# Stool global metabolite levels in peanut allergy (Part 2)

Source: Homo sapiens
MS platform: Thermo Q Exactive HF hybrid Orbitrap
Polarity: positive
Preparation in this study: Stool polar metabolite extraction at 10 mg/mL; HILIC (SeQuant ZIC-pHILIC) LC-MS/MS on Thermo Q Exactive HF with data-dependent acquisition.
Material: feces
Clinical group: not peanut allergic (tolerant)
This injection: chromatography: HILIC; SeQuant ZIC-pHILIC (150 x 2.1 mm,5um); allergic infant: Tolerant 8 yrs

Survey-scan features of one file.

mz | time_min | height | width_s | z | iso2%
288.1175 | 11.77 | 1.2e5 | 11 | - | -
188.0551 | 11.79 | 3.6e5 | 5 | - | -
257.1507 | 11.79 | 1.7e5 | 18 | - | -
288.1204 | 11.79 | 1.2e5 | 27 | - | -
126.0226 | 11.81 | 6.1e5 | 13 | - | -
203.1146 | 11.81 | 3.4e5 | 29 | - | -
89.8527 | 11.81 | 1.6e5 | 17 | - | -
90.2592 | 11.81 | 1.4e5 | 20 | - | -
158.0453 | 11.84 | 5.9e5 | 16 | - | -
273.1544 | 11.84 | 4.2e5 | 14 | 1 | -
203.1393 | 11.84 | 2.4e5 | 13 | - | -
113.0004 | 11.84 | 2.1e5 | 12 | - | -
265.1017 | 11.84 | 1.9e5 | 13 | - | -
90.0643 | 11.84 | 1.7e5 | 15 | - | -
299.1583 | 11.84 | 1.6e5 | 16 | - | -
90.0249 | 11.84 | 1.5e5 | 14 | - | -
257.1481 | 11.84 | 1.5e5 | 19 | - | -
277.1043 | 11.84 | 1.3e5 | 11 | - | -
265.1044 | 11.84 | 1.3e5 | 10 | - | -
128.0711 | 11.84 | 1.2e5 | 12 | - | -
90.0454 | 11.84 | 1.2e5 | 14 | - | -
158.0449 | 11.86 | 5.9e5 | 11 | - | -
212.0555 | 11.86 | 5.4e5 | 4 | 1 | -
301.1406 | 11.86 | 3.1e5 | 14 | - | -
432.1702 | 11.86 | 2.1e5 | 26 | - | -
174.0878 | 11.86 | 1.9e5 | 17 | - | -
177.0583 | 11.86 | 1.8e5 | 14 | - | -
314.1836 | 11.86 | 1.7e5 | 13 | - | -
212.1748 | 11.86 | 1.7e5 | 8 | - | -
135.0483 | 11.86 | 1.3e5 | 7 | - | -
330.1771 | 11.86 | 1.2e5 | 10 | - | -
118.0627 | 11.88 | 4.3e5 | 6 | - | -
104.0516 | 11.88 | 3.1e5 | 10 | - | -
258.1546 | 11.88 | 1.6e5 | 15 | - | -
256.0827 | 11.88 | 1.1e5 | 14 | - | -
273.1567 | 11.91 | 4.8e5 | 16 | 1 | -
154.0748 | 11.91 | 4.7e5 | 6 | - | -
432.1739 | 11.91 | 2.0e5 | 13 | - | -
258.1572 | 11.91 | 1.9e5 | 13 | - | -
314.1802 | 11.91 | 1.8e5 | 16 | - | -
299.1615 | 11.91 | 1.6e5 | 16 | - | -
146.0930 | 11.91 | 1.4e5 | 6 | - | -
277.1014 | 11.91 | 1.2e5 | 16 | - | -
117.7822 | 11.91 | 1.1e5 | 15 | - | -
212.0559 | 11.93 | 7.0e5 | 10 | 1 | -
69.0343 | 11.93 | 2.6e5 | 15 | - | -
239.0819 | 11.93 | 2.1e5 | 15 | - | -
165.0885 | 11.93 | 2.0e5 | 16 | - | -
332.1369 | 11.93 | 1.6e5 | 13 | - | -
169.0974 | 11.93 | 1.6e5 | 13 | - | -
152.1284 | 11.93 | 1.4e5 | 6 | - | -
220.0807 | 11.93 | 1.3e5 | 25 | - | -
144.1024 | 11.93 | 1.2e5 | 21 | - | -
320.1434 | 11.95 | 2.1e5 | 26 | 1 | -
128.0712 | 11.95 | 2.0e5 | 13 | - | -
119.0839 | 11.95 | 1.8e5 | 15 | - | -
205.0814 | 11.95 | 1.7e5 | 19 | - | -
164.0923 | 11.95 | 1.6e5 | 9 | - | -
142.0504 | 11.95 | 1.4e5 | 8 | - | -
329.1719 | 11.95 | 1.1e5 | 15 | - | -
244.1282 | 11.98 | 6.4e5 | 10 | - | -
271.1275 | 11.98 | 5.7e5 | 16 | 1 | -
118.0631 | 11.98 | 5.7e5 | 11 | - | -
271.1299 | 11.98 | 5.3e5 | 13 | 1 | -
118.1093 | 11.98 | 5.0e5 | 4 | - | -
104.0519 | 11.98 | 3.2e5 | 10 | - | -
310.1743 | 11.98 | 2.2e5 | 17 | - | -
203.1399 | 11.98 | 1.7e5 | 13 | - | -
436.1877 | 11.98 | 1.4e5 | 13 | - | -
239.0795 | 11.98 | 1.4e5 | 21 | - | -
329.1755 | 11.98 | 1.4e5 | 8 | - | -
130.0868 | 11.98 | 1.4e5 | 19 | - | -
460.2022 | 11.98 | 1.2e5 | 12 | - | -
334.1589 | 11.98 | 1.2e5 | 16 | - | -
212.1756 | 12.00 | 2.1e5 | 29 | - | -
116.0347 | 12.00 | 2.0e5 | 17 | - | -
205.0828 | 12.00 | 1.9e5 | 12 | - | -
146.0816 | 12.00 | 1.8e5 | 22 | - | -
90.0717 | 12.00 | 1.6e5 | 15 | - | -
332.1334 | 12.00 | 1.5e5 | 15 | - | -
104.0909 | 12.00 | 1.5e5 | 16 | - | -
361.2061 | 12.00 | 1.2e5 | 17 | - | -
410.1641 | 12.00 | 1.1e5 | 6 | - | -
244.1299 | 12.03 | 6.6e5 | 17 | 1 | -
301.1517 | 12.03 | 6.4e5 | 18 | 1 | -
148.0971 | 12.03 | 4.3e5 | 18 | - | -
139.0555 | 12.03 | 3.9e5 | 12 | - | -
118.1104 | 12.03 | 3.5e5 | 8 | - | -
241.0803 | 12.03 | 3.0e5 | 14 | - | -
476.1587 | 12.03 | 1.7e5 | 14 | - | -
134.0738 | 12.03 | 1.5e5 | 9 | - | -
227.1146 | 12.06 | 3.8e5 | 14 | - | -
201.0875 | 12.06 | 3.1e5 | 12 | - | -
118.0637 | 12.06 | 2.7e5 | 7 | - | -
74.0244 | 12.06 | 2.2e5 | 14 | - | -
320.1468 | 12.06 | 1.7e5 | 25 | 1 | -
147.0769 | 12.08 | 7.3e5 | 9 | - | -
225.1239 | 12.08 | 5.3e5 | 14 | - | -
402.1964 | 12.08 | 3.0e5 | 17 | 1 | -
212.0562 | 12.08 | 2.7e5 | 6 | - | -
310.1117 | 12.08 | 2.6e5 | 15 | - | -
165.0884 | 12.08 | 2.4e5 | 38 | - | -
402.2004 | 12.08 | 2.4e5 | 13 | 1 | -
252.0967 | 12.08 | 2.2e5 | 13 | - | -
241.0829 | 12.08 | 2.2e5 | 13 | - | -
310.1145 | 12.08 | 2.2e5 | 15 | - | -
310.1774 | 12.08 | 1.9e5 | 17 | 1 | -
476.1641 | 12.08 | 1.8e5 | 12 | - | -
134.0727 | 12.08 | 1.6e5 | 17 | - | -
141.0660 | 12.08 | 1.3e5 | 22 | - | -
150.0765 | 12.10 | 5.0e5 | 15 | - | -
260.1253 | 12.10 | 2.4e5 | 15 | - | -
79.0438 | 12.10 | 2.3e5 | 12 | - | -
252.0991 | 12.10 | 2.2e5 | 15 | - | -
285.1180 | 12.10 | 2.2e5 | 30 | 1 | -
260.1229 | 12.10 | 2.2e5 | 12 | - | -
220.1001 | 12.10 | 1.2e5 | 17 | - | -
230.2491 | 12.10 | 1.1e5 | 15 | - | -
216.0636 | 12.13 | 3.4e5 | 10 | - | -
386.1636 | 12.13 | 2.0e5 | 45 | - | -
186.0879 | 12.13 | 1.6e5 | 19 | - | -
214.0903 | 12.13 | 1.5e5 | 16 | - | -
323.1434 | 12.16 | 5.4e5 | 18 | 1 | -
252.1068 | 12.16 | 5.3e5 | 15 | 1 | -
285.1206 | 12.16 | 2.1e5 | 25 | - | -
268.1415 | 12.16 | 1.9e5 | 18 | - | -
292.1151 | 12.16 | 1.9e5 | 19 | - | -
292.1123 | 12.16 | 1.5e5 | 23 | - | -
291.1565 | 12.16 | 1.1e5 | 25 | - | -
323.1460 | 12.18 | 5.2e5 | 15 | 1 | -
120.0660 | 12.18 | 2.3e5 | 21 | - | -
268.1390 | 12.18 | 1.8e5 | 16 | - | -
187.1811 | 12.18 | 1.5e5 | 21 | - | -
292.1206 | 12.18 | 1.5e5 | 15 | - | -
386.1676 | 12.18 | 1.4e5 | 4 | - | -
130.0868 | 12.18 | 1.1e5 | 28 | - | -
252.1086 | 12.20 | 5.4e5 | 15 | 1 | -
276.1677 | 12.20 | 4.6e5 | 13 | 1 | -
249.1090 | 12.20 | 3.6e5 | 21 | 1 | -
275.1726 | 12.20 | 2.2e5 | 16 | 1 | 29
280.1375 | 12.20 | 1.4e5 | 13 | - | -
72.0816 | 12.20 | 1.3e5 | 27 | - | -
343.1219 | 12.23 | 5.0e5 | 16 | 1 | -
206.1028 | 12.23 | 3.5e5 | 16 | 1 | -
246.1074 | 12.23 | 2.3e5 | 19 | - | -
146.0817 | 12.23 | 2.0e5 | 13 | - | -
123.0408 | 12.23 | 1.8e5 | 31 | - | -
280.1405 | 12.23 | 1.3e5 | 13 | - | -
362.1529 | 12.23 | 1.2e5 | 12 | - | -
288.0727 | 12.23 | 1.2e5 | 14 | - | -
146.9809 | 12.23 | 1.2e5 | 46 | - | -
276.1653 | 12.25 | 5.1e5 | 15 | 1 | -
343.1249 | 12.25 | 5.0e5 | 16 | - | -
288.0699 | 12.25 | 1.2e5 | 13 | - | -
285.1546 | 12.28 | 6.0e5 | 16 | - | -
249.1071 | 12.28 | 4.6e5 | 16 | 1 | -
246.1095 | 12.28 | 2.6e5 | 19 | - | -
133.0973 | 12.28 | 1.8e5 | 10 | - | -
175.1087 | 12.28 | 1.7e5 | 14 | - | -
115.0870 | 12.28 | 1.5e5 | 14 | - | -
236.1849 | 12.28 | 1.3e5 | 72 | - | -
128.0711 | 12.28 | 1.1e5 | 13 | - | -
195.0289 | 12.28 | 1.1e5 | 16 | - | -
285.1567 | 12.30 | 6.1e5 | 16 | - | -
351.1970 | 12.30 | 5.9e5 | 11 | - | -
266.1243 | 12.30 | 4.4e5 | 8 | - | -
275.1699 | 12.30 | 2.2e5 | 20 | 1 | -
133.0978 | 12.30 | 1.9e5 | 13 | - | -
114.0553 | 12.30 | 1.6e5 | 16 | - | -
159.0398 | 12.30 | 1.6e5 | 17 | - | -
200.1032 | 12.30 | 1.4e5 | 16 | - | -
540.1985 | 12.30 | 1.4e5 | 14 | - | -
175.5489 | 12.30 | 1.3e5 | 17 | - | -
158.0930 | 12.30 | 1.2e5 | 14 | - | -
351.1999 | 12.33 | 6.6e5 | 11 | - | -
70.0659 | 12.33 | 3.8e5 | 16 | - | -
245.1144 | 12.33 | 3.4e5 | 14 | - | -
171.1493 | 12.33 | 2.2e5 | 22 | - | -
373.1828 | 12.33 | 1.7e5 | 13 | - | -
540.2042 | 12.33 | 1.3e5 | 17 | - | -
141.0664 | 12.33 | 1.2e5 | 31 | - | -
160.0740 | 12.33 | 1.1e5 | 13 | - | -
219.0982 | 12.35 | 2.6e5 | 10 | - | -
197.0560 | 12.35 | 2.0e5 | 11 | - | -
373.1786 | 12.35 | 2.0e5 | 12 | - | -
260.1422 | 12.35 | 1.2e5 | 20 | - | -
206.0654 | 12.35 | 1.2e5 | 14 | - | -
270.1307 | 12.37 | 1.6e5 | 13 | 2 | -
114.0556 | 12.37 | 1.6e5 | 11 | - | -
176.1445 | 12.39 | 6.0e5 | 10 | - | -
248.1614 | 12.39 | 4.4e5 | 16 | - | -
244.1647 | 12.39 | 4.1e5 | 24 | - | -
206.1027 | 12.39 | 1.6e5 | 15 | - | -
275.1336 | 12.39 | 1.4e5 | 17 | - | -
275.1595 | 12.39 | 1.3e5 | 16 | - | -
259.0936 | 12.39 | 1.1e5 | 13 | - | -
176.0616 | 12.42 | 6.4e5 | 15 | - | -
272.1725 | 12.42 | 5.0e5 | 29 | - | -
102.1283 | 12.42 | 4.0e5 | 25 | - | -
245.1122 | 12.42 | 2.6e5 | 17 | - | -
